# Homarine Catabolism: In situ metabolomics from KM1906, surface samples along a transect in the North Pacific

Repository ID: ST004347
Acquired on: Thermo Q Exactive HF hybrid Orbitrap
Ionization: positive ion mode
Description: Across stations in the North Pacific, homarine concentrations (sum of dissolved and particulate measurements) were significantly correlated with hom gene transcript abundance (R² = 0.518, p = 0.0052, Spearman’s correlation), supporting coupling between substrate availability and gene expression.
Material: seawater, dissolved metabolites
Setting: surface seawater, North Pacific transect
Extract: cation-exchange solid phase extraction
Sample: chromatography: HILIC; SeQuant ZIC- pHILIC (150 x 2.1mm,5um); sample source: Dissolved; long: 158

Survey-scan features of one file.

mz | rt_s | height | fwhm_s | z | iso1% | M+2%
186.121 | 123 | 2.0e4 | 7 | - | - | -
339.088 | 123 | 1.7e4 | 7 | - | - | -
273.254 | 123 | 1.7e4 | 7 | - | - | -
288.113 | 123 | 1.6e4 | 5 | - | - | -
75.094 | 123 | 1.5e4 | 5 | - | - | -
453.344 | 124 | 6.8e4 | 13 | - | - | -
172.039 | 124 | 3.2e4 | 6 | - | - | -
160.097 | 124 | 1.9e4 | 8 | - | - | -
200.071 | 124 | 2.9e4 | 6 | - | - | -
101.108 | 124 | 1.8e4 | 5 | - | - | -
157.084 | 125 | 3.5e4 | 8 | - | - | -
215.139 | 125 | 3.2e4 | 20 | - | - | -
153.102 | 125 | 3.2e4 | 18 | - | - | -
314.148 | 125 | 2.4e4 | 13 | - | - | -
207.092 | 125 | 2.3e4 | 11 | - | - | -
513.134 | 126 | 5.7e4 | 7 | - | - | -
466.983 | 126 | 4.2e4 | 7 | - | - | -
289.122 | 126 | 4.1e4 | 5 | - | - | -
312.230 | 126 | 4.1e4 | 9 | - | - | -
191.092 | 126 | 3.7e4 | 4 | - | - | -
185.129 | 126 | 3.3e4 | 13 | - | - | -
251.090 | 126 | 2.3e4 | 11 | - | - | -
189.074 | 126 | 2.2e4 | 4 | - | - | -
214.180 | 126 | 1.8e4 | 14 | - | - | -
141.984 | 126 | 1.7e4 | 9 | - | - | -
435.090 | 127 | 6.7e4 | 5 | - | - | -
274.213 | 127 | 6.5e4 | 7 | - | - | -
218.048 | 127 | 5.5e4 | 4 | - | - | -
452.116 | 127 | 5.4e4 | 4 | - | - | -
302.196 | 127 | 5.2e4 | 8 | - | - | -
235.075 | 127 | 4.1e4 | 4 | - | - | -
141.102 | 127 | 3.9e4 | 14 | - | - | -
256.202 | 127 | 3.9e4 | 4 | - | - | -
440.045 | 127 | 3.8e4 | 5 | - | - | -
264.066 | 127 | 3.8e4 | 18 | - | - | -
227.338 | 127 | 3.1e4 | 26 | - | - | -
165.103 | 127 | 2.7e4 | 15 | - | - | -
304.249 | 127 | 2.1e4 | 9 | - | - | -
196.134 | 127 | 1.9e4 | 10 | - | - | -
128.144 | 127 | 1.8e4 | 5 | - | - | -
240.181 | 128 | 6.9e4 | 6 | - | - | -
160.076 | 128 | 6.1e4 | 12 | - | - | -
199.097 | 128 | 3.8e4 | 18 | - | - | -
445.001 | 128 | 3.4e4 | 5 | - | - | -
127.112 | 128 | 3.3e4 | 6 | - | - | -
364.072 | 128 | 2.8e4 | 5 | - | - | -
150.027 | 128 | 2.7e4 | 17 | - | - | -
185.154 | 128 | 2.1e4 | 6 | - | - | -
208.170 | 128 | 2.0e4 | 6 | - | - | -
227.082 | 128 | 2.0e4 | 8 | - | - | -
438.380 | 128 | 1.8e4 | 11 | - | - | -
371.327 | 128 | 1.7e4 | 5 | - | - | -
183.169 | 128 | 1.6e4 | 10 | - | - | -
143.118 | 129 | 7.5e4 | 5 | - | - | -
177.112 | 129 | 4.5e4 | 6 | - | - | -
123.056 | 129 | 4.2e4 | 14 | - | - | -
342.108 | 129 | 4.1e4 | 70 | - | - | -
240.123 | 129 | 2.6e4 | 6 | - | - | -
84.081 | 129 | 2.4e4 | 19 | - | - | -
181.097 | 129 | 2.4e4 | 20 | - | - | -
493.328 | 129 | 1.6e4 | 6 | - | - | -
709.516 | 129 | 1.6e4 | 11 | - | - | -
490.058 | 130 | 6.8e4 | 8 | - | - | -
184.097 | 130 | 6.0e4 | 11 | - | - | -
275.233 | 130 | 3.8e4 | 7 | - | - | -
113.079 | 130 | 3.5e4 | 14 | - | - | -
195.065 | 130 | 3.3e4 | 5 | - | - | -
140.071 | 130 | 3.1e4 | 11 | - | - | -
136.112 | 130 | 2.4e4 | 8 | - | - | -
475.298 | 130 | 2.1e4 | 13 | - | - | -
358.234 | 130 | 1.8e4 | 8 | - | - | -
136.100 | 131 | 5.7e4 | 6 | - | - | -
181.076 | 131 | 3.7e4 | 9 | - | - | -
186.055 | 131 | 3.6e4 | 7 | - | - | -
151.087 | 131 | 3.0e4 | 11 | - | - | -
284.978 | 131 | 2.1e4 | 9 | - | - | -
131.061 | 132 | 7.0e4 | 6 | - | - | -
211.076 | 132 | 3.3e4 | 4 | - | - | -
226.084 | 132 | 3.2e4 | 4 | - | - | -
105.044 | 132 | 3.1e4 | 11 | - | - | -
161.071 | 133 | 5.3e4 | 8 | - | - | -
154.050 | 133 | 4.6e4 | 6 | - | - | -
269.959 | 133 | 4.2e4 | 5 | - | - | -
129.103 | 133 | 3.9e4 | 16 | - | - | -
171.102 | 134 | 7.4e4 | 9 | - | - | -
138.055 | 134 | 6.4e4 | 6 | - | - | -
173.117 | 134 | 6.2e4 | 5 | - | - | -
150.085 | 134 | 6.1e4 | 5 | - | - | -
271.997 | 134 | 5.6e4 | 6 | - | - | -
210.107 | 134 | 5.6e4 | 4 | - | - | -
234.170 | 134 | 4.6e4 | 7 | - | - | -
209.165 | 134 | 4.4e4 | 6 | - | - | -
178.086 | 134 | 4.0e4 | 9 | - | - | -
347.181 | 134 | 3.3e4 | 4 | - | - | -
183.113 | 134 | 2.7e4 | 19 | - | - | -
165.139 | 134 | 2.4e4 | 14 | - | - | -
201.124 | 134 | 2.1e4 | 16 | - | - | -
187.144 | 135 | 7.4e4 | 4 | - | - | -
141.091 | 135 | 7.1e4 | 5 | - | - | -
172.097 | 135 | 6.8e4 | 11 | - | - | -
346.175 | 135 | 6.5e4 | 6 | - | - | -
116.071 | 135 | 6.5e4 | 6 | - | - | -
229.118 | 135 | 6.4e4 | 6 | - | - | -
171.056 | 135 | 6.3e4 | 6 | - | - | -
254.046 | 135 | 6.2e4 | 6 | - | - | -
230.970 | 135 | 6.0e4 | 7 | - | - | -
137.071 | 135 | 5.5e4 | 7 | - | - | -
197.129 | 135 | 5.3e4 | 6 | - | - | -
139.087 | 135 | 5.0e4 | 8 | - | - | -
225.135 | 135 | 5.0e4 | 5 | - | - | -
201.112 | 135 | 4.4e4 | 5 | - | - | -
167.082 | 135 | 4.0e4 | 6 | - | - | -
306.182 | 135 | 3.9e4 | 6 | - | - | -
255.076 | 135 | 3.8e4 | 6 | - | - | -
212.128 | 135 | 3.7e4 | 8 | - | - | -
210.113 | 135 | 3.4e4 | 8 | - | - | -
208.097 | 135 | 3.3e4 | 8 | - | - | -
304.176 | 135 | 3.2e4 | 16 | - | - | -
225.124 | 135 | 2.4e4 | 6 | - | - | -
268.155 | 135 | 2.2e4 | 6 | - | - | -
201.066 | 135 | 7.0e4 | 4 | - | - | -
133.086 | 135 | 6.9e4 | 6 | - | - | -
242.045 | 135 | 6.9e4 | 4 | - | - | -
256.166 | 135 | 6.6e4 | 5 | - | - | -
232.155 | 135 | 6.5e4 | 6 | - | - | -
245.150 | 135 | 6.2e4 | 6 | - | - | -
204.123 | 135 | 6.2e4 | 5 | - | - | -
123.081 | 135 | 6.1e4 | 6 | - | - | -
111.044 | 135 | 5.5e4 | 4 | - | - | -
157.086 | 135 | 5.4e4 | 6 | - | - | -
264.181 | 135 | 5.3e4 | 5 | - | - | -
211.108 | 135 | 5.2e4 | 6 | - | - | -
198.113 | 135 | 4.7e4 | 12 | - | - | -
209.129 | 135 | 4.6e4 | 6 | - | - | -
220.155 | 135 | 4.6e4 | 4 | - | - | -
82.066 | 135 | 4.6e4 | 10 | - | - | -
187.050 | 135 | 4.1e4 | 32 | - | - | -
225.066 | 135 | 4.0e4 | 6 | - | - | -
127.087 | 135 | 4.0e4 | 18 | - | - | -
193.134 | 135 | 3.6e4 | 6 | - | - | -
244.264 | 135 | 3.2e4 | 21 | - | - | -
216.123 | 135 | 2.9e4 | 23 | - | - | -
109.076 | 135 | 2.9e4 | 28 | - | - | -
195.113 | 135 | 2.7e4 | 8 | - | - | -
164.107 | 135 | 2.7e4 | 8 | - | - | -
83.050 | 135 | 2.5e4 | 27 | - | - | -
170.081 | 135 | 2.4e4 | 6 | - | - | -
160.097 | 135 | 2.4e4 | 12 | - | - | -
164.071 | 135 | 2.2e4 | 6 | - | - | -
192.102 | 135 | 1.9e4 | 5 | - | - | -
218.212 | 135 | 1.7e4 | 11 | - | - | -
189.066 | 136 | 7.1e4 | 6 | - | - | -
223.087 | 136 | 6.6e4 | 7 | - | - | -
280.176 | 136 | 5.1e4 | 4 | - | - | -
122.024 | 136 | 4.8e4 | 19 | - | - | -
276.157 | 136 | 4.2e4 | 6 | - | - | -
158.081 | 136 | 3.7e4 | 30 | - | - | -
315.158 | 136 | 3.7e4 | 6 | - | - | -
195.088 | 136 | 3.1e4 | 12 | - | - | -
128.071 | 136 | 3.0e4 | 35 | - | - | -
125.082 | 136 | 2.7e4 | 18 | - | - | -
68.050 | 136 | 2.2e4 | 117 | - | - | -
139.050 | 136 | 2.2e4 | 34 | - | - | -
157.097 | 136 | 2.0e4 | 79 | - | - | -
315.301 | 137 | 6.4e4 | 11 | - | - | -
139.018 | 137 | 4.8e4 | 36 | - | - | -
173.129 | 137 | 3.6e4 | 13 | - | - | -
328.164 | 137 | 3.4e4 | 8 | - | - | -
138.085 | 137 | 2.3e4 | 6 | - | - | -
208.181 | 137 | 1.9e4 | 33 | - | - | -
166.050 | 138 | 3.1e4 | 32 | - | - | -
330.264 | 138 | 1.9e4 | 14 | - | - | -
97.992 | 139 | 3.0e4 | 23 | - | - | -
199.050 | 139 | 2.8e4 | 22 | - | - | -
234.918 | 139 | 1.8e4 | 28 | - | - | -
120.064 | 140 | 2.2e4 | 8 | - | - | -
428.276 | 140 | 1.4e4 | 10 | - | - | -
126.075 | 141 | 4.0e4 | 10 | - | - | -
166.975 | 141 | 1.6e4 | 9 | - | - | -
184.108 | 142 | 1.7e4 | 5 | - | - | -
360.181 | 142 | 1.5e4 | 7 | - | - | -
106.066 | 143 | 2.5e4 | 30 | - | - | -
193.095 | 143 | 2.0e4 | 51 | - | - | -
399.891 | 143 | 1.4e4 | 10 | - | - | -
114.067 | 144 | 1.4e4 | 9 | - | - | -
212.074 | 145 | 7.1e4 | 25 | - | - | -
107.061 | 145 | 3.9e4 | 9 | - | - | -
212.033 | 145 | 3.4e4 | 34 | - | - | -
85.052 | 145 | 3.1e4 | 9 | - | - | -
124.040 | 145 | 2.1e4 | 31 | - | - | -
203.139 | 145 | 2.0e4 | 11 | - | - | -
73.040 | 145 | 1.9e4 | 9 | - | - | -
165.091 | 145 | 1.4e4 | 8 | - | - | -
96.056 | 146 | 4.0e4 | 20 | - | - | -
322.911 | 146 | 1.8e4 | 8 | - | - | -
475.298 | 146 | 1.7e4 | 11 | - | - | -
139.087 | 146 | 1.4e4 | 7 | - | - | -
192.096 | 147 | 6.2e4 | 31 | - | - | -
91.051 | 147 | 2.9e4 | 56 | - | - | -
218.937 | 147 | 2.7e4 | 31 | - | - | -
179.064 | 147 | 2.7e4 | 31 | - | - | -
144.081 | 147 | 2.4e4 | 21 | - | - | -
193.102 | 147 | 2.4e4 | 51 | - | - | -
163.050 | 147 | 2.0e4 | 18 | - | - | -
71.050 | 147 | 1.9e4 | 43 | - | - | -
134.097 | 147 | 1.8e4 | 28 | - | - | -
126.128 | 147 | 1.8e4 | 46 | - | - | -
160.023 | 147 | 1.7e4 | 28 | - | - | -
108.045 | 147 | 1.7e4 | 15 | - | - | -
218.139 | 147 | 1.7e4 | 13 | - | - | -
97.051 | 147 | 1.5e4 | 11 | - | - | -
360.249 | 148 | 6.0e4 | 37 | - | - | -
72.045 | 148 | 2.8e4 | 21 | - | - | -
145.097 | 148 | 2.1e4 | 24 | - | - | -
300.885 | 148 | 1.9e4 | 18 | - | - | -
71.069 | 148 | 1.9e4 | 34 | - | - | -
120.081 | 148 | 1.9e4 | 30 | - | - | -
148.035 | 148 | 1.8e4 | 27 | - | - | -
261.144 | 148 | 1.6e4 | 8 | - | - | -
184.038 | 148 | 1.6e4 | 7 | - | - | -
121.040 | 149 | 2.7e4 | 25 | - | - | -
168.946 | 149 | 2.6e4 | 28 | - | - | -
78.956 | 149 | 1.5e4 | 16 | - | - | -
136.103 | 150 | 1.5e4 | 20 | - | - | -
264.160 | 150 | 1.5e4 | 10 | - | - | -
353.936 | 150 | 4.7e4 | 14 | - | - | -
313.177 | 150 | 3.0e4 | 89 | - | - | -
230.085 | 150 | 1.6e4 | 6 | - | - | -
304.176 | 150 | 1.6e4 | 13 | - | - | -
437.346 | 150 | 1.4e4 | 24 | - | - | -
278.903 | 151 | 3.5e4 | 29 | - | - | -
111.067 | 151 | 2.8e4 | 22 | - | - | -
213.160 | 151 | 2.5e4 | 92 | - | - | -
355.935 | 151 | 2.3e4 | 28 | - | - | -
136.112 | 151 | 2.3e4 | 72 | - | - | -
157.086 | 151 | 1.8e4 | 20 | - | - | -
384.146 | 151 | 1.7e4 | 25 | - | - | -
149.014 | 151 | 1.6e4 | 12 | - | - | -
123.081 | 151 | 1.6e4 | 5 | - | - | -
315.191 | 152 | 7.3e4 | 37 | - | - | -
84.045 | 152 | 2.3e4 | 20 | - | - | -
140.959 | 152 | 1.9e4 | 28 | - | - | -
288.113 | 152 | 1.7e4 | 85 | - | - | -
141.984 | 152 | 1.5e4 | 33 | - | - | -
84.081 | 153 | 2.0e4 | 39 | - | - | -
322.911 | 153 | 1.9e4 | 15 | - | - | -
185.154 | 153 | 1.8e4 | 30 | - | - | -
79.022 | 153 | 1.8e4 | 16 | - | - | -
709.515 | 153 | 1.4e4 | 18 | - | - | -
202.144 | 154 | 1.8e4 | 88 | - | - | -
135.055 | 154 | 1.8e4 | 19 | - | - | -
123.056 | 155 | 4.2e4 | 21 | - | - | -
184.097 | 155 | 1.7e4 | 13 | - | - | -
127.112 | 155 | 1.5e4 | 12 | - | - | -
358.236 | 156 | 2.6e4 | 27 | - | - | -
191.128 | 156 | 1.9e4 | 32 | - | - | -
88.022 | 156 | 1.9e4 | 33 | - | - | -
371.327 | 156 | 1.7e4 | 37 | - | - | -
234.134 | 156 | 1.7e4 | 21 | - | - | -
482.406 | 156 | 1.6e4 | 7 | - | - | -
75.094 | 157 | 2.1e4 | 137 | - | - | -
447.348 | 157 | 1.5e4 | 12 | - | - | -
150.128 | 157 | 1.4e4 | 9 | - | - | -
143.107 | 158 | 1.8e4 | 26 | - | - | -
163.039 | 159 | 5.4e4 | 18 | - | - | -
84.056 | 159 | 4.1e4 | 25 | - | - | -
186.197 | 159 | 2.5e4 | 77 | - | - | -
256.059 | 159 | 2.3e4 | 33 | - | - | -
401.888 | 159 | 1.8e4 | 76 | - | - | -
230.085 | 159 | 1.5e4 | 6 | - | - | -
264.160 | 159 | 1.4e4 | 20 | - | - | -
184.181 | 160 | 7.4e4 | 321 | - | - | -
183.169 | 160 | 2.1e4 | 61 | - | - | -
60.058 | 160 | 2.0e4 | 56 | - | - | -
95.019 | 161 | 1.8e4 | 24 | - | - | -
182.027 | 161 | 1.8e4 | 14 | - | - | -
356.280 | 161 | 1.5e4 | 26 | - | - | -
124.097 | 162 | 4.6e4 | 23 | - | - | -
104.107 | 162 | 1.9e4 | 34 | - | - | -
394.353 | 162 | 1.5e4 | 9 | - | - | -
81.071 | 163 | 1.4e4 | 12 | - | - | -
148.059 | 164 | 2.6e4 | 33 | - | - | -
208.170 | 164 | 1.9e4 | 120 | - | - | -
319.055 | 164 | 1.7e4 | 20 | - | - | -
275.176 | 164 | 1.5e4 | 11 | - | - | -
156.991 | 165 | 2.3e4 | 63 | - | - | -
399.891 | 165 | 2.3e4 | 42 | - | - | -
251.985 | 165 | 1.8e4 | 54 | - | - | -
334.311 | 166 | 2.0e4 | 10 | - | - | -
73.040 | 166 | 1.5e4 | 17 | - | - | -
124.112 | 167 | 2.0e4 | 94 | - | - | -
246.243 | 168 | 1.9e4 | 10 | - | - | -
169.097 | 168 | 1.7e4 | 7 | - | - | -
304.176 | 168 | 1.6e4 | 12 | - | - | -
208.935 | 170 | 2.1e4 | 72 | - | - | -
113.079 | 170 | 1.4e4 | 14 | - | - | -
286.118 | 171 | 4.7e4 | 58 | - | - | -
114.105 | 171 | 2.3e4 | 57 | - | - | -
297.042 | 171 | 2.1e4 | 8 | - | - | -
131.090 | 171 | 2.0e4 | 40 | - | - | -
198.113 | 171 | 1.9e4 | 23 | - | - | -
318.028 | 172 | 3.6e4 | 154 | - | - | -
131.163 | 172 | 2.2e4 | 43 | - | - | -
227.326 | 172 | 2.0e4 | 8 | - | - | -
709.516 | 172 | 2.0e4 | 99 | - | - | -
552.872 | 172 | 2.0e4 | 105 | - | - | -
191.013 | 172 | 1.5e4 | 11 | - | - | -
416.374 | 173 | 2.0e4 | 65 | - | - | -
340.349 | 173 | 1.8e4 | 15 | - | - | -
278.212 | 173 | 1.7e4 | 37 | - | - | -
203.139 | 173 | 1.6e4 | 36 | - | - | -
184.038 | 173 | 1.5e4 | 7 | - | - | -
482.406 | 173 | 1.5e4 | 64 | - | - | -
537.167 | 174 | 1.7e4 | 8 | - | - | -
160.023 | 174 | 1.6e4 | 6 | - | - | -
176.043 | 174 | 1.6e4 | 10 | - | - | -
133.064 | 174 | 1.6e4 | 13 | - | - | -
349.005 | 174 | 1.5e4 | 9 | - | - | -
316.188 | 174 | 1.4e4 | 24 | - | - | -
208.181 | 175 | 1.5e4 | 16 | - | - | -
105.045 | 176 | 3.9e4 | 303 | - | - | -
391.961 | 176 | 2.5e4 | 42 | - | - | -
432.239 | 176 | 1.6e4 | 43 | - | - | -
334.311 | 176 | 1.6e4 | 9 | - | - | -
140.071 | 176 | 1.5e4 | 23 | - | - | -
131.076 | 178 | 6.4e4 | 22 | - | - | -
230.085 | 178 | 1.7e4 | 39 | - | - | -
197.021 | 178 | 1.6e4 | 22 | - | - | -
147.077 | 179 | 2.6e4 | 24 | - | - | -
153.057 | 179 | 2.1e4 | 18 | - | - | -
150.055 | 179 | 2.1e4 | 62 | - | - | -
185.154 | 179 | 1.6e4 | 7 | - | - | -
139.112 | 180 | 1.8e4 | 46 | - | - | -
73.040 | 180 | 1.6e4 | 22 | - | - | -
148.097 | 181 | 3.4e4 | 20 | - | - | -
160.023 | 181 | 1.7e4 | 43 | - | - | -
120.081 | 181 | 1.6e4 | 30 | - | - | -
150.128 | 181 | 1.5e4 | 13 | - | - | -
172.133 | 181 | 1.4e4 | 17 | - | - | -
70.041 | 182 | 1.6e4 | 12 | - | - | -
141.066 | 182 | 1.4e4 | 18 | - | - | -
302.306 | 183 | 2.0e4 | 38 | - | - | -
255.076 | 183 | 2.0e4 | 59 | - | - | -
106.066 | 183 | 1.8e4 | 20 | - | - | -
233.186 | 183 | 1.7e4 | 36 | - | - | -
343.154 | 183 | 1.6e4 | 14 | - | - | -
425.267 | 183 | 1.5e4 | 38 | - | - | -
382.130 | 183 | 1.4e4 | 37 | - | - | -
227.324 | 184 | 1.6e4 | 17 | - | - | -
72.045 | 184 | 1.5e4 | 14 | - | - | -
216.066 | 185 | 6.5e4 | 28 | - | - | -
335.979 | 185 | 4.1e4 | 122 | - | - | -
105.070 | 185 | 1.8e4 | 12 | - | - | -
164.034 | 185 | 1.6e4 | 12 | - | - | -
93.070 | 185 | 1.5e4 | 17 | - | - | -
240.232 | 185 | 1.5e4 | 14 | - | - | -
322.910 | 185 | 2.5e4 | 7 | - | - | -
154.123 | 185 | 1.8e4 | 4 | - | - | -
192.138 | 185 | 1.4e4 | 9 | - | - | -
318.301 | 187 | 1.4e4 | 25 | - | - | -
134.097 | 187 | 1.4e4 | 15 | - | - | -
160.097 | 188 | 2.1e4 | 82 | - | - | -
126.128 | 189 | 1.7e4 | 31 | - | - | -
216.160 | 189 | 1.7e4 | 9 | - | - | -
183.149 | 191 | 1.8e4 | 116 | - | - | -
109.065 | 191 | 1.6e4 | 70 | - | - | -
460.270 | 191 | 1.5e4 | 14 | - | - | -
142.004 | 192 | 1.6e4 | 85 | - | - | -
162.055 | 193 | 2.1e4 | 20 | - | - | -
120.056 | 195 | 6.2e4 | 53 | - | - | -
71.050 | 195 | 1.9e4 | 18 | - | - | -
113.071 | 196 | 2.8e4 | 43 | - | - | -
230.065 | 196 | 1.7e4 | 6 | - | - | -
198.149 | 196 | 1.4e4 | 40 | - | - | -
273.254 | 197 | 1.5e4 | 49 | - | - | -
133.064 | 198 | 1.5e4 | 12 | - | - | -
428.276 | 199 | 1.8e4 | 22 | - | - | -
447.347 | 199 | 1.5e4 | 17 | - | - | -
212.165 | 199 | 1.7e4 | 41 | - | - | -
162.985 | 200 | 1.5e4 | 9 | - | - | -
164.107 | 200 | 1.5e4 | 33 | - | - | -
460.270 | 201 | 1.5e4 | 9 | - | - | -
371.327 | 201 | 1.5e4 | 14 | - | - | -
173.129 | 202 | 1.6e4 | 27 | - | - | -
97.992 | 203 | 1.8e4 | 89 | - | - | -
168.946 | 203 | 1.8e4 | 45 | - | - | -
297.042 | 203 | 1.6e4 | 5 | - | - | -
384.146 | 203 | 1.5e4 | 41 | - | - | -
88.022 | 203 | 1.4e4 | 25 | - | - | -
122.024 | 204 | 4.9e4 | 22 | - | - | -
126.075 | 204 | 2.0e4 | 46 | - | - | -
158.097 | 205 | 2.2e4 | 46 | - | - | -
139.075 | 205 | 1.6e4 | 20 | - | - | -
278.903 | 206 | 2.9e4 | 26 | - | - | -
159.065 | 206 | 1.4e4 | 14 | - | - | -
318.300 | 207 | 1.7e4 | 19 | - | - | -
140.034 | 209 | 7.5e4 | 21 | - | - | -
130.006 | 210 | 1.7e4 | 17 | - | - | -
167.082 | 212 | 1.4e4 | 9 | - | - | -
371.327 | 213 | 1.9e4 | 16 | - | - | -
